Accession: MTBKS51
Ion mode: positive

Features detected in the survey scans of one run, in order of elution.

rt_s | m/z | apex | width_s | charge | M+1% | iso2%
1051 | 696.603 | 1.1e2 | 13 | - | - | -
1051 | 655.545 | 1.0e2 | 4 | - | - | -
1051 | 499.387 | 9.1e1 | 7 | - | - | -
1051 | 462.394 | 9.0e1 | 4 | - | - | -
1051 | 727.629 | 5.6e1 | 6 | - | - | -
1051 | 800.618 | 5.0e1 | 5 | - | - | -
1051 | 195.122 | 3.9e1 | 5 | - | - | -
1051 | 485.375 | 1.4e2 | 8 | - | - | -
1051 | 483.450 | 7.5e1 | 4 | - | - | -
1051 | 555.548 | 7.0e1 | 17 | - | - | -
1051 | 352.297 | 5.6e1 | 25 | - | - | -
1051 | 398.358 | 5.5e1 | 8 | - | - | -
1051 | 556.565 | 5.0e1 | 8 | - | - | -
1051 | 428.410 | 4.2e1 | 6 | - | - | -
1052 | 530.448 | 1.3e2 | 9 | - | - | -
1052 | 688.649 | 1.2e2 | 6 | - | - | -
1052 | 422.355 | 8.9e1 | 7 | - | - | -
1052 | 721.561 | 8.5e1 | 5 | - | - | -
1052 | 718.547 | 6.4e1 | 9 | - | - | -
1052 | 653.647 | 5.9e1 | 3 | - | - | -
1052 | 860.647 | 4.2e1 | 3 | - | - | -
1052 | 907.233 | 3.3e1 | 3 | - | - | -
1052 | 533.464 | 1.2e2 | 11 | - | - | -
1052 | 441.344 | 1.1e2 | 4 | - | - | -
1052 | 474.390 | 8.2e1 | 8 | - | - | -
1052 | 754.622 | 7.3e1 | 4 | - | - | -
1052 | 381.311 | 5.8e1 | 5 | - | - | -
1052 | 660.479 | 5.4e1 | 7 | - | - | -
1052 | 442.421 | 4.9e1 | 8 | - | - | -
1052 | 528.539 | 4.9e1 | 7 | - | - | -
1052 | 686.185 | 4.5e1 | 4 | - | - | -
1052 | 382.326 | 4.3e1 | 10 | - | - | -
1052 | 322.293 | 4.3e1 | 7 | - | - | -
1052 | 799.638 | 3.9e1 | 8 | - | - | -
1053 | 702.519 | 1.4e2 | 8 | - | - | -
1053 | 696.584 | 1.0e2 | 7 | - | - | -
1053 | 502.420 | 1.0e2 | 17 | - | - | -
1053 | 423.346 | 7.8e1 | 8 | - | - | -
1053 | 703.672 | 5.2e1 | 9 | - | - | -
1053 | 680.563 | 5.1e1 | 5 | - | - | -
